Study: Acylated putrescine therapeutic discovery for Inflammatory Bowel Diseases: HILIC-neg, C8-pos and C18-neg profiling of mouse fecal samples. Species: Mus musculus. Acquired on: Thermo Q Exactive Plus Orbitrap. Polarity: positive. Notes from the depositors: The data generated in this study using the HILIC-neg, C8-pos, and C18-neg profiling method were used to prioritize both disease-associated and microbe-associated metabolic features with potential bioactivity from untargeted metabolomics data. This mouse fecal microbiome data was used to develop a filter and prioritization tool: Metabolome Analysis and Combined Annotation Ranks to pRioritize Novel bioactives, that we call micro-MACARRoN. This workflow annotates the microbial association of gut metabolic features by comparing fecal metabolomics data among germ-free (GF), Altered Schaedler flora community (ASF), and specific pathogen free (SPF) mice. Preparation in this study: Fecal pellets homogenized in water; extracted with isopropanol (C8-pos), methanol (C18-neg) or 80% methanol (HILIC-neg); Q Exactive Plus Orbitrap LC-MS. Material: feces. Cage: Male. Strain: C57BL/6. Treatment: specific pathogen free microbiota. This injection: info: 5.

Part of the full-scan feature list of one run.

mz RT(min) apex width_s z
460.312 0.70 2.7e5 3 -
345.213 0.70 2.6e5 2 -
334.295 0.70 2.6e5 2 -
441.270 0.70 2.6e5 4 -
411.235 0.70 2.5e5 4 -
546.349 0.70 2.4e5 2 -
340.259 0.70 2.4e5 3 -
295.202 0.70 2.4e5 2 -
379.186 0.70 2.4e5 3 -
406.232 0.70 2.3e5 1 -
628.299 0.70 2.3e5 4 -
248.114 0.70 2.3e5 4 -
320.170 0.70 2.3e5 4 -
326.170 0.70 2.2e5 3 -
400.220 0.70 2.2e5 4 -
278.159 0.70 2.2e5 3 -
416.286 0.70 2.2e5 2 -
265.118 0.70 2.2e5 3 -
470.264 0.70 2.1e5 3 -
347.181 0.70 2.1e5 2 -
316.223 0.70 2.1e5 3 -
458.296 0.70 7.6e5 3 -
229.105 0.70 7.5e5 5 -
340.186 0.70 6.8e5 5 -
571.273 0.70 6.2e5 3 1
399.191 0.70 5.8e5 3 -
511.254 0.70 4.9e5 3 -
386.238 0.70 3.8e5 3 -
348.201 0.70 3.6e5 3 -
311.147 0.70 3.3e5 5 -
407.192 0.70 3.2e5 4 -
238.107 0.70 3.2e5 9 -
384.223 0.70 3.1e5 4 -
383.206 0.70 3.1e5 4 -
644.298 0.70 2.8e5 3 -
295.175 0.70 2.7e5 3 -
418.232 0.70 2.7e5 2 -
327.155 0.70 2.6e5 9 -
440.167 0.70 2.5e5 4 -
416.217 0.70 2.5e5 3 -
343.167 0.70 2.5e5 2 -
425.192 0.70 2.4e5 5 -
427.231 0.70 2.4e5 5 -
255.122 0.70 2.3e5 5 -
276.144 0.70 2.2e5 5 -
246.160 0.70 2.2e5 2 -
606.316 0.71 4.2e5 3 -
272.149 0.71 2.8e5 5 -
295.115 0.71 2.6e5 4 -
353.217 0.71 2.4e5 4 -
414.270 0.71 6.6e5 4 -
370.243 0.71 6.1e5 4 -
428.250 0.71 3.0e5 3 -
227.127 0.71 2.6e5 5 -
398.240 0.71 2.5e5 3 -
567.317 0.71 2.3e5 3 -
643.294 0.72 6.4e5 4 -
516.338 0.72 3.7e5 3 -
274.165 0.72 3.5e5 5 -
547.311 0.72 3.4e5 4 -
283.115 0.72 3.2e5 6 -
283.153 0.72 2.2e5 4 -
273.123 0.72 1.0e6 4 1
472.312 0.72 4.9e5 3 -
331.174 0.72 2.8e5 3 -
412.235 0.72 2.6e5 3 -
574.380 0.72 2.5e5 3 -
381.189 0.72 2.3e5 4 -
450.234 0.72 2.1e5 3 -
603.301 0.73 5.5e5 3 1
489.306 0.73 4.9e5 4 -
309.191 0.73 3.6e5 4 -
530.353 0.73 3.4e5 3 -
511.289 0.73 3.3e5 3 -
253.141 0.73 3.1e5 4 -
353.157 0.73 2.4e5 4 -
341.157 0.73 2.4e5 4 -
260.185 0.73 2.2e5 3 -
242.175 0.73 2.1e5 3 -
440.187 0.73 1.1e6 6 -
341.170 0.73 6.3e5 5 -
251.185 0.73 3.4e5 4 -
625.284 0.73 3.2e5 3 -
271.115 0.73 2.7e5 6 -
313.163 0.73 2.5e5 3 -
265.164 0.73 1.2e6 3 1
424.192 0.73 6.9e5 6 -
428.285 0.73 5.2e5 4 -
367.209 0.73 3.4e5 5 -
285.131 0.73 2.9e5 5 -
251.125 0.73 2.9e5 5 -
241.105 0.73 2.8e5 6 -
225.110 0.73 2.5e5 5 -
345.189 0.74 1.0e6 3 -
585.291 0.74 5.3e5 5 1
384.259 0.74 4.4e5 3 -
403.230 0.74 4.2e5 2 -
244.191 0.74 3.1e5 3 -
413.251 0.74 3.0e5 4 -
325.154 0.74 2.2e5 5 -
